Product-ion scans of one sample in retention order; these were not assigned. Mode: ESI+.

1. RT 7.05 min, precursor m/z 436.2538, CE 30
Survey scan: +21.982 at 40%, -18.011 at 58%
very strong [>60%] | 56.885,63.424,64.785,65.761,87.118,148.649,149.024,166.776,215.090,316.639

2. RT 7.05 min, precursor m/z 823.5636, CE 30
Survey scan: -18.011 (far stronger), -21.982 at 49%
very strong [>60%] | 641.454
strong [25-60%] | 146.982,184.073
medium [5-25%] | 86.096,185.076,619.473,765.446
weak [<5%] | 93.070,107.085,125.000,335.258,463.220,487.222

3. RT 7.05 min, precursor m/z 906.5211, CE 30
very strong [>60%] | 641.455
strong [25-60%] | 146.982,184.074,765.444,824.520
medium [5-25%] | 133.936,144.085,352.262,630.091

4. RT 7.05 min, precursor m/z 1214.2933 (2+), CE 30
very strong [>60%] | 184.073
medium [5-25%] | 185.076,500.316,501.321,524.310,525.321,641.457,642.461,643.455,732.656,765.451,766.449,802.537,803.546,824.518,825.519
weak [<5%] | 1130.114

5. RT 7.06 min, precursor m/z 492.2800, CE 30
very strong [>60%] | 69.874,80.715,84.483,124.539,129.437,155.654,172.056,220.205,251.488,484.466

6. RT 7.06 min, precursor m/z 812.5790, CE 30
very strong [>60%] | 184.073
medium [5-25%] | 86.096,146.981,629.454,641.452
weak [<5%] | 125.000,215.256,227.868,287.331,500.312,524.315,605.741,607.477,753.453

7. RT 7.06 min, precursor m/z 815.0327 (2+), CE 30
very strong [>60%] | 184.073
medium [5-25%] | 185.077
weak [<5%] | 524.316,642.460,825.515

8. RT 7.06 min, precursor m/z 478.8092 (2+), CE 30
very strong [>60%] | 147.311,260.372,414.843

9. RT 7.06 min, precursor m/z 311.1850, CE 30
very strong [>60%] | 68.883,85.750,109.102,125.675

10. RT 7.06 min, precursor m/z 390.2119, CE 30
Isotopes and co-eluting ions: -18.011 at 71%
very strong [>60%] | 149.024
medium [5-25%] | 167.036,198.069,203.142,324.862

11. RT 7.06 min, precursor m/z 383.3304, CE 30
very strong [>60%] | 383.334
medium [5-25%] | 67.065,81.670,91.473,319.667

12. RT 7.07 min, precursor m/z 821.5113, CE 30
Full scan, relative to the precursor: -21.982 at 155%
very strong [>60%] | 184.073
medium [5-25%] | 86.096,125.001,215.906,341.178,500.313,524.312

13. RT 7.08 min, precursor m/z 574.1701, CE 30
very strong [>60%] | 104.998,122.136,123.117,202.108,299.302

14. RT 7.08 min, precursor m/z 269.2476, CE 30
very strong [>60%] | 75.638,88.315,94.471,116.583

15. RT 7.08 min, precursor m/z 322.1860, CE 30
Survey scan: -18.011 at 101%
very strong [>60%] | 61.211,108.726,154.076,206.383

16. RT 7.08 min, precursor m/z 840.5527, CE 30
very strong [>60%] | 184.073
medium [5-25%] | 162.956,781.423
weak [<5%] | 127.160,185.078,226.998

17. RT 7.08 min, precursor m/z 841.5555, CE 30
very strong [>60%] | 184.073
medium [5-25%] | 162.956,185.077
weak [<5%] | 119.938,243.872,314.021,782.427

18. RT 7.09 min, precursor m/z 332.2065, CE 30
very strong [>60%] | 54.310,85.679,107.359,129.292,327.739

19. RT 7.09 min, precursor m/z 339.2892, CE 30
very strong [>60%] | 50.348,84.315,255.217,262.484,328.962

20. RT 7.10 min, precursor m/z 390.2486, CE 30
very strong [>60%] | 149.023
medium [5-25%] | 65.017,71.086,95.086,167.035

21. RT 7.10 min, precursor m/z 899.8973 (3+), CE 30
very strong [>60%] | 216.122,899.893
strong [25-60%] | 202.108,285.182,485.287
medium [5-25%] | 200.404,217.126,221.177,259.719,284.186,285.145,298.202,426.276,499.305,500.311,524.311,533.836,581.376,715.983,768.458,840.477,1199.750,1200.267,1201.255,1265.769,1431.292,1753.707

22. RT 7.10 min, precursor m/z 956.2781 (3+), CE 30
very strong [>60%] | 956.283
strong [25-60%] | 216.123,285.183
medium [5-25%] | 198.342,202.108,236.456,286.188,296.705,298.202,367.259,385.270,452.029,485.288,499.301,567.372,568.371,618.900,768.465,817.545,884.906,980.008,1075.531,1265.777,1912.681

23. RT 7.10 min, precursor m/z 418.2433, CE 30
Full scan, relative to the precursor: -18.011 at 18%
very strong [>60%] | 54.530,88.112,176.468
strong [25-60%] | 52.561,70.296,75.118,77.667

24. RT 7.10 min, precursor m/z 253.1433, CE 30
very strong [>60%] | 55.460,57.075,60.748,116.353,138.065,192.751,242.282

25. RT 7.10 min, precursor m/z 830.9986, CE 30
very strong [>60%] | 184.073
medium [5-25%] | 185.077,186.078
weak [<5%] | 125.000,524.314

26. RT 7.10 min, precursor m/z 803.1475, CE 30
very strong [>60%] | 184.073
weak [<5%] | 86.096,125.000,185.076

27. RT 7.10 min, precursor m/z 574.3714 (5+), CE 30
very strong [>60%] | 231.348,530.951,574.373,843.778,1780.032

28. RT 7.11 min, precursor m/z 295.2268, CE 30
very strong [>60%] | 68.947,93.946,95.930,224.948

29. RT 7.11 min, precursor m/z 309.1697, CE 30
very strong [>60%] | 51.542,116.036,268.468

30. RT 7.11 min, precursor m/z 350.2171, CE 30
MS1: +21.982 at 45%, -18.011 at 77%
very strong [>60%] | 54.383,54.942,139.607,192.555

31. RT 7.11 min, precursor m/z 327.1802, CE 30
very strong [>60%] | 88.533,122.438,168.317,227.335

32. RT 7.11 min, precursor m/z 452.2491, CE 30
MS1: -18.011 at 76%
very strong [>60%] | 239.147
strong [25-60%] | 54.207,76.319,78.091,95.493,152.100

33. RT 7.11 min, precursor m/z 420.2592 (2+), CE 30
very strong [>60%] | 112.760,341.177,647.408
strong [25-60%] | 262.836

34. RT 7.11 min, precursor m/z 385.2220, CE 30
very strong [>60%] | 97.065,167.903
strong [25-60%] | 70.084,132.872,159.996,182.142,193.963

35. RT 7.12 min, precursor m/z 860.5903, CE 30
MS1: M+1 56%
very strong [>60%] | 184.073
weak [<5%] | 802.538

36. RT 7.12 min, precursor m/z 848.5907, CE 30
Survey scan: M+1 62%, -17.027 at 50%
very strong [>60%] | 184.073
medium [5-25%] | 146.982,665.458
weak [<5%] | 125.000,184.052,790.534

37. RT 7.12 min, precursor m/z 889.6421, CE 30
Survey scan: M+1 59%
very strong [>60%] | 184.073
strong [25-60%] | 105.106,122.067,126.111,136.002,140.142,171.958,195.939,229.968,232.967,236.183,274.190,286.706,293.997,296.808,321.682,323.686,334.945,339.955,416.269,421.505,452.339,472.655,475.891,476.353,484.983,519.490,543.269,566.180,569.706,748.899,757.764,802.003,808.964,860.166,866.430

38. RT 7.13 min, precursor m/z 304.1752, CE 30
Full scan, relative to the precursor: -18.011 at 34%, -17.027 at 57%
very strong [>60%] | 51.836,57.707,65.467,75.320,76.865,106.735,108.194,109.568,109.591,228.202

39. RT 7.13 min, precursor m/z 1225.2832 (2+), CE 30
very strong [>60%] | 641.453
strong [25-60%] | 765.448,824.522
medium [5-25%] | 184.073,215.797,318.757,403.088,642.462,1920.825

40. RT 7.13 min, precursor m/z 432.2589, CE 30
very strong [>60%] | 88.112
strong [25-60%] | 53.989,61.434,70.953,91.157,101.299,170.728

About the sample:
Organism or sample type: Caenorhabditis elegans
Acquired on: Thermo Orbitrap ID-X Tribrid
Time: day 1 adult
Genotype: wild type
Method: positive mode lipidomics, C18
Material: whole worms (day 1 adults)
Medium: NGM plates with OP50, 51 mM NaCl
Sample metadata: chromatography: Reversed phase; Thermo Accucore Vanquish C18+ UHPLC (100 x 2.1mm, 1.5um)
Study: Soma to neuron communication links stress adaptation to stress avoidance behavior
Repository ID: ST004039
